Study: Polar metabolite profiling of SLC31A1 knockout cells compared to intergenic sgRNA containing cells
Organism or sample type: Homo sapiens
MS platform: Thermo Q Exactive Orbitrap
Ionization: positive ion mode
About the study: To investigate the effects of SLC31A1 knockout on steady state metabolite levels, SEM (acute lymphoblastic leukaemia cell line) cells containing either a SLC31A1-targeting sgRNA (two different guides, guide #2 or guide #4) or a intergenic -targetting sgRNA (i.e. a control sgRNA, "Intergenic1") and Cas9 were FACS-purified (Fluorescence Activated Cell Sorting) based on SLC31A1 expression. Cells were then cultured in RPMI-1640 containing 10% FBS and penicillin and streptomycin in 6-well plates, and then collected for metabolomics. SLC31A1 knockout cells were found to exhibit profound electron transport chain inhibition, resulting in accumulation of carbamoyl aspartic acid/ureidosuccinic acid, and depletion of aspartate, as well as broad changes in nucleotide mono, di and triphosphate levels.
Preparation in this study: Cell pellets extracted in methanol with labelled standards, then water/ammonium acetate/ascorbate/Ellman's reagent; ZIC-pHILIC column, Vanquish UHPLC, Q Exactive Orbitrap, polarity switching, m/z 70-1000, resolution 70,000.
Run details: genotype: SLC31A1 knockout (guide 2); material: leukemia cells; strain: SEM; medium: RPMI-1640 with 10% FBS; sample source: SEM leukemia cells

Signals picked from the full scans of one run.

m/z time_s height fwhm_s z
171.113 35 3.8e6 24 -
124.087 50 5.1e6 5 1
118.086 54 2.4e6 39 -
171.113 63 3.7e6 9 -
237.196 63 1.4e6 74 1
171.113 69 3.8e6 15 -
98.071 71 1.2e6 5 -
118.086 79 2.5e6 13 -
171.113 83 3.7e6 5 -
904.589 91 4.4e6 12 1
790.559 91 3.8e6 17 1
627.533 91 1.9e6 9 1
838.557 91 1.5e6 9 1
885.365 91 1.3e6 8 1
836.542 91 1.3e6 9 1
676.300 92 2.4e6 9 1
902.392 92 2.1e6 8 1
658.291 92 1.9e6 8 1
87.623 92 1.1e6 5 -
778.571 92 1.1e6 23 -
674.285 94 4.9e6 8 1
654.331 94 4.2e6 9 1
794.603 94 3.5e6 20 -
750.539 94 2.0e6 22 1
724.525 94 2.0e6 24 -
854.566 94 1.8e6 12 1
856.582 94 1.8e6 14 1
796.581 94 1.5e6 18 -
672.270 94 1.4e6 9 1
637.304 94 1.3e6 10 1
391.284 95 1.9e7 9 1
806.567 95 1.1e7 15 1
834.598 95 1.1e7 16 1
832.583 95 9.0e6 15 1
836.612 95 6.3e6 18 1
780.551 95 3.3e6 15 1
766.535 95 3.3e6 20 1
105.033 95 2.0e6 5 -
792.587 95 1.9e6 20 -
753.559 95 1.6e6 25 -
808.583 96 2.3e7 16 1
149.023 96 9.8e6 10 1
784.582 96 9.5e6 20 1
768.550 96 6.1e6 24 -
772.582 96 3.9e6 20 1
84.508 96 3.4e6 21 -
744.588 96 2.0e6 18 -
718.536 96 1.6e6 23 1
87.623 96 1.5e6 5 -
804.551 96 1.4e6 15 -
190.050 96 1.3e6 8 -
798.597 96 1.2e6 20 1
371.315 96 1.2e6 12 1
786.598 97 4.5e7 22 1
761.585 97 3.4e7 23 -
732.552 97 2.3e7 20 -
810.598 97 2.2e7 20 1
758.567 97 1.8e7 21 1
782.567 97 1.2e7 18 1
164.079 97 1.2e7 5 -
744.552 97 3.9e6 23 1
756.551 97 2.4e6 15 1
768.587 97 2.3e6 21 -
87.399 97 2.1e6 21 -
84.620 97 1.6e6 22 -
77.038 97 1.2e6 5 -
734.567 98 9.3e6 24 1
184.073 98 5.3e6 22 1
124.087 98 3.9e6 5 -
730.537 98 3.0e6 17 1
795.607 98 2.2e6 18 -
312.326 98 1.9e6 9 1
720.550 98 1.3e6 18 1
794.565 99 1.8e6 21 -
279.159 99 1.4e6 28 -
163.075 101 1.4e8 21 1
760.582 101 7.2e7 22 -
343.153 101 3.9e7 17 1
788.613 101 3.6e7 25 1
376.259 101 1.6e7 16 -
774.598 101 4.5e6 23 1
769.554 101 3.1e6 24 1
718.572 101 2.9e6 20 1
796.618 101 2.7e6 22 1
766.571 101 2.2e6 17 1
701.556 101 2.0e6 18 1
704.523 101 1.5e6 18 1
87.623 101 1.5e6 13 -
769.591 101 1.4e6 16 -
862.624 101 1.4e6 23 -
800.613 101 1.3e6 26 -
716.556 101 1.2e6 20 1
393.285 102 2.4e7 16 1
703.573 102 1.7e7 23 1
360.180 102 1.4e7 18 1
762.591 102 1.2e7 24 -
733.555 102 1.1e7 20 -
746.567 102 9.1e6 24 1
706.536 102 6.3e6 20 1
119.068 102 4.0e6 7 -
746.604 102 3.7e6 25 1
814.629 102 3.1e6 22 1
105.033 103 2.4e7 6 -
752.556 103 3.7e6 24 -
149.012 103 2.4e6 10 -
772.618 103 1.2e6 20 -
442.037 104 1.8e7 10 1
377.262 104 3.3e6 16 1
813.681 104 1.9e6 32 1
406.999 104 1.8e6 10 -
118.065 105 5.3e7 19 1
77.038 105 5.1e6 19 -
321.242 105 2.4e6 19 -
352.159 105 1.2e6 13 -
149.060 106 7.5e8 17 1
315.122 106 2.0e8 16 1
332.149 106 1.1e8 17 1
105.033 106 2.6e7 13 1
474.009 106 7.3e6 14 1
205.159 106 6.3e6 21 1
265.179 106 3.5e6 19 -
763.598 106 2.9e6 26 -
207.174 106 2.8e6 23 -
387.192 106 1.3e6 15 -
281.174 106 1.1e6 17 -
470.068 107 2.7e6 16 1
303.231 107 2.6e6 19 1
284.221 107 1.8e6 24 -
376.175 107 1.5e6 15 -
260.164 109 5.4e6 15 1
149.107 109 2.6e6 11 1
233.153 109 2.1e6 19 1
524.371 109 1.9e6 20 -
301.216 109 1.3e6 20 -
218.139 109 1.2e6 14 -
305.247 109 1.2e6 21 1
149.065 110 6.2e6 11 -
311.185 110 5.1e6 9 1
149.068 110 2.6e6 14 -
191.128 110 2.4e6 10 -
319.226 110 1.6e6 16 1
149.066 111 5.3e6 9 -
149.070 111 1.2e6 15 -
239.128 112 9.3e6 10 1
191.164 112 2.7e6 8 -
228.196 112 2.6e6 23 1
149.010 112 2.4e6 16 -
101.060 112 2.1e6 13 -
337.104 113 3.1e6 23 1
315.195 113 1.2e6 23 -
317.210 114 1.3e6 16 1
85.076 115 1.4e6 8 -
217.107 115 1.2e6 9 -
211.096 117 1.2e7 8 1
264.078 117 7.7e6 9 1
251.185 117 1.8e6 8 1
378.987 118 1.7e6 12 1
356.013 118 1.2e6 9 -
335.105 119 1.6e7 8 1
176.071 119 9.2e6 9 1
160.043 120 1.5e7 8 1
357.087 120 1.6e6 9 1
250.063 120 1.4e6 9 -
226.180 126 1.8e7 8 1
124.087 126 7.4e6 5 -
244.190 126 6.8e6 8 1
198.185 126 1.4e6 9 1
180.175 126 1.2e6 8 -
252.069 127 2.1e6 7 1
236.047 128 1.4e6 8 1
459.067 129 1.5e7 10 1
135.102 129 3.3e6 8 1
212.164 132 2.7e6 7 1
222.032 134 4.7e6 6 1
171.113 134 4.5e6 36 -
427.095 134 1.7e6 7 1
192.159 135 2.1e7 7 1
239.149 135 6.2e6 6 1
445.052 135 2.8e6 6 1
302.196 135 2.1e6 5 1
178.123 135 1.5e6 114 -
174.149 135 1.4e6 7 -
239.139 136 4.4e6 123 1
118.086 139 3.0e6 59 -
195.123 141 8.5e6 12 1
114.091 142 3.8e6 12 1
171.113 148 8.1e6 19 -
167.081 148 2.2e6 13 1
239.066 148 1.7e6 16 1
181.026 149 5.2e6 10 1
172.133 149 3.8e6 8 -
222.052 149 1.8e6 10 1
127.039 154 3.3e6 12 1
151.096 155 3.3e6 5 -
151.096 159 5.2e6 8 1
206.139 164 5.6e6 13 1
171.113 171 8.7e6 19 -
431.036 172 1.6e6 26 1
202.180 172 1.2e6 19 1
227.066 177 1.1e6 15 1
